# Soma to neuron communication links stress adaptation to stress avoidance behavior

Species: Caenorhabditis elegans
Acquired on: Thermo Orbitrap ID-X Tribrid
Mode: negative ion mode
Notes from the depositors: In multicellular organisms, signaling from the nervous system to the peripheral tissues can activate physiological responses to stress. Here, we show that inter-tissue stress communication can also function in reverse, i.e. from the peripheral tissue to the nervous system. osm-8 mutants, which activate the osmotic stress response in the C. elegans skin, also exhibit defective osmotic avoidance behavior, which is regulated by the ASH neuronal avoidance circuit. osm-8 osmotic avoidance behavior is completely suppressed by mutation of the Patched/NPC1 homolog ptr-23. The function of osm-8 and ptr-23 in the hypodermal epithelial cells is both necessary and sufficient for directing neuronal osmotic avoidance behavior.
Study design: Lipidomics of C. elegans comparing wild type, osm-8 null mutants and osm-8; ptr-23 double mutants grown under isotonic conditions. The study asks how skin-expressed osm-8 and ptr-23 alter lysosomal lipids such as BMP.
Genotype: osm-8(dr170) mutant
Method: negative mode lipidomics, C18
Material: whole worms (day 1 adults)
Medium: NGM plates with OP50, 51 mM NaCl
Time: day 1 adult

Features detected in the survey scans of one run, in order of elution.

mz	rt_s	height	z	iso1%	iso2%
785.533	645	1.5e5	-	-	-
794.495	645	5.7e4	-	-	-
389.145	645	5.1e4	-	-	-
575.271	645	4.9e4	-	-	-
389.254	645	4.0e4	-	-	-
415.161	646	4.6e4	-	-	-
820.511	648	8.9e4	-	-	-
499.291	648	4.9e4	-	-	-
321.192	648	4.8e4	-	-	-
353.306	648	4.3e4	-	-	-
898.578	650	2.0e5	1	40	-
819.550	650	4.6e4	-	-	-
855.536	651	5.4e4	-	-	-
367.176	651	5.3e4	-	-	-
479.250	651	4.7e4	-	-	-
402.221	651	4.0e4	-	-	-
395.316	653	6.0e4	-	-	-
491.213	653	5.6e4	-	-	-
467.374	653	5.4e4	-	-	-
563.307	653	5.4e4	-	-	-
499.218	653	4.7e4	-	-	-
549.255	653	4.5e4	-	-	-
362.190	653	3.9e4	-	-	-
861.549	654	1.5e5	1	51	-
417.249	654	1.2e5	-	-	-
501.307	654	8.5e4	-	-	-
784.549	654	6.5e4	-	-	-
387.275	654	6.4e4	-	-	-
499.255	654	6.2e4	-	-	-
411.202	654	6.0e4	-	-	-
340.294	654	5.8e4	-	-	-
376.206	654	5.6e4	-	-	-
489.307	654	5.0e4	-	-	-
633.349	654	3.7e4	-	-	-
493.229	656	1.0e5	-	-	-
462.243	656	7.4e4	-	-	-
509.260	656	6.5e4	-	-	-
453.234	656	5.2e4	-	-	-
481.229	656	5.0e4	-	-	-
288.117	656	4.9e4	-	-	-
543.317	656	4.9e4	-	-	-
603.302	656	4.5e4	-	-	-
561.255	656	4.5e4	-	-	-
457.317	656	4.4e4	-	-	-
437.203	656	4.4e4	-	-	-
565.287	656	4.4e4	-	-	-
439.379	656	4.4e4	-	-	-
383.316	656	4.0e4	-	-	-
840.575	657	2.0e5	1	59	-
359.244	657	7.4e4	-	-	-
409.332	657	5.8e4	-	-	-
573.328	657	5.3e4	-	-	-
551.271	657	5.1e4	-	-	-
331.213	657	5.0e4	-	-	-
503.213	657	4.5e4	-	-	-
258.143	657	4.4e4	-	-	-
607.334	657	4.0e4	-	-	-
603.338	657	3.7e4	-	-	-
824.544	659	8.4e4	1	63	-
483.369	659	5.5e4	-	-	-
297.098	659	5.0e4	-	-	-
435.187	659	4.9e4	-	-	-
821.495	659	4.8e4	-	-	-
533.333	659	4.4e4	-	-	-
571.312	659	4.2e4	-	-	-
535.240	659	4.1e4	-	-	-
433.171	659	3.7e4	-	-	-
948.594	660	1.7e5	1	43	-
529.302	660	6.1e4	-	-	-
589.323	660	5.5e4	-	-	-
261.171	660	4.8e4	-	-	-
478.274	660	4.4e4	-	-	-
617.354	660	4.4e4	-	-	-
436.227	660	4.3e4	-	-	-
348.174	660	4.3e4	-	-	-
647.328	660	3.6e4	-	-	-
695.489	662	2.4e5	1	46	-
485.312	662	5.4e4	-	-	-
587.307	662	5.0e4	-	-	-
513.307	662	4.4e4	-	-	-
373.259	662	4.4e4	-	-	-
492.253	662	4.4e4	-	-	-
649.344	662	4.3e4	-	-	-
344.179	662	4.2e4	-	-	-
754.539	663	6.4e4	-	-	-
587.343	663	5.9e4	-	-	-
427.270	663	5.3e4	-	-	-
455.301	663	5.1e4	-	-	-
467.338	663	4.9e4	-	-	-
633.313	663	4.6e4	-	-	-
389.254	663	4.5e4	-	-	-
474.243	663	4.4e4	-	-	-
511.400	663	4.4e4	-	-	-
415.306	663	4.4e4	-	-	-
477.307	663	3.8e4	-	-	-
406.180	663	3.7e4	-	-	-
699.496	665	8.3e4	-	-	-
864.575	665	7.2e4	-	-	-
469.353	665	6.6e4	-	-	-
559.276	665	6.5e4	-	-	-
1042.596	665	6.0e4	-	-	-
439.306	665	4.6e4	-	-	-
281.176	665	4.5e4	-	-	-
477.197	665	4.3e4	-	-	-
545.333	665	4.2e4	-	-	-
270.252	665	4.1e4	-	-	-
453.358	665	3.9e4	-	-	-
593.318	665	3.8e4	-	-	-
401.218	666	1.9e5	1	24	-
413.218	666	1.4e5	-	-	-
531.281	666	1.0e5	-	-	-
846.526	666	6.9e4	-	-	-
427.343	666	4.9e4	-	-	-
459.187	666	4.5e4	-	-	-
881.566	668	1.0e5	-	-	-
347.207	668	9.1e4	-	-	-
455.338	668	6.2e4	-	-	-
405.249	668	5.6e4	-	-	-
309.134	668	5.2e4	-	-	-
439.343	668	4.4e4	-	-	-
453.395	668	4.1e4	-	-	-
535.312	669	7.2e4	-	-	-
270.216	669	4.4e4	-	-	-
664.397	671	2.2e5	1	46	-
812.544	671	1.2e5	1	48	-
662.476	671	9.1e4	-	-	-
302.169	671	4.8e4	-	-	-
796.653	672	5.0e4	-	-	-
936.594	674	1.4e5	1	45	-
437.239	674	5.1e4	-	-	-
746.512	675	1.4e5	1	51	-
898.578	675	1.1e5	1	52	-
808.511	675	6.9e4	-	-	-
345.119	675	4.4e4	-	-	-
362.190	675	3.8e4	-	-	-
778.559	677	1.3e5	1	57	-
471.260	677	9.1e4	-	-	-
577.287	677	6.5e4	-	-	-
301.093	677	4.5e4	-	-	-
446.211	677	4.3e4	-	-	-
742.539	677	4.2e4	-	-	-
332.180	677	4.0e4	-	-	-
381.192	677	4.0e4	-	-	-
513.234	677	3.8e4	-	-	-
497.348	677	3.8e4	-	-	-
776.522	679	2.3e5	1	42	-
775.596	679	1.1e5	1	52	-
429.249	679	9.7e4	-	-	-
832.510	679	9.3e4	-	-	-
591.302	679	6.9e4	-	-	-
478.237	679	5.8e4	-	-	-
267.160	679	5.6e4	-	-	-
371.134	679	5.2e4	-	-	-
404.200	679	4.9e4	-	-	-
339.217	679	4.4e4	-	-	-
520.284	679	4.2e4	-	-	-
436.227	679	4.1e4	-	-	-
563.468	680	1.8e5	1	36	-
573.328	680	6.0e4	-	-	-
397.259	680	5.9e4	-	-	-
257.212	680	5.2e4	-	-	-
603.302	680	4.3e4	-	-	-
573.364	680	4.3e4	-	-	-
631.333	680	4.2e4	-	-	-
453.358	680	4.0e4	-	-	-
344.179	680	3.7e4	-	-	-
845.566	682	1.1e5	1	53	-
392.201	682	5.2e4	-	-	-
478.274	682	5.1e4	-	-	-
811.549	682	4.7e4	-	-	-
796.549	682	4.6e4	-	-	-
273.979	682	3.7e4	-	-	-
332.143	683	8.1e4	-	-	-
575.271	683	4.7e4	-	-	-
483.369	683	4.0e4	-	-	-
886.578	685	1.0e5	-	-	-
757.502	685	5.0e4	-	-	-
469.317	685	4.4e4	-	-	-
477.307	685	4.3e4	-	-	-
1006.597	686	6.2e4	-	-	-
770.495	688	8.6e4	-	-	-
758.533	691	2.1e5	1	42	-
808.549	691	1.6e5	1	52	-
796.510	691	1.1e5	-	-	-
804.554	691	8.1e4	-	-	-
881.609	691	5.7e4	-	-	-
647.328	691	4.0e4	-	-	-
824.544	692	9.2e4	-	-	-
1472.070	692	7.7e4	1	70	-
778.538	692	5.7e4	-	-	-
761.533	694	1.3e5	1	57	-
808.511	694	7.1e4	-	-	-
389.145	694	5.1e4	-	-	-
967.659	694	4.6e4	-	-	-
258.143	694	4.4e4	-	-	-
790.538	694	3.8e4	-	-	-
819.550	695	1.0e5	1	44	-
802.559	695	6.1e4	-	-	-
676.492	695	5.1e4	-	-	-
479.213	695	4.3e4	-	-	-
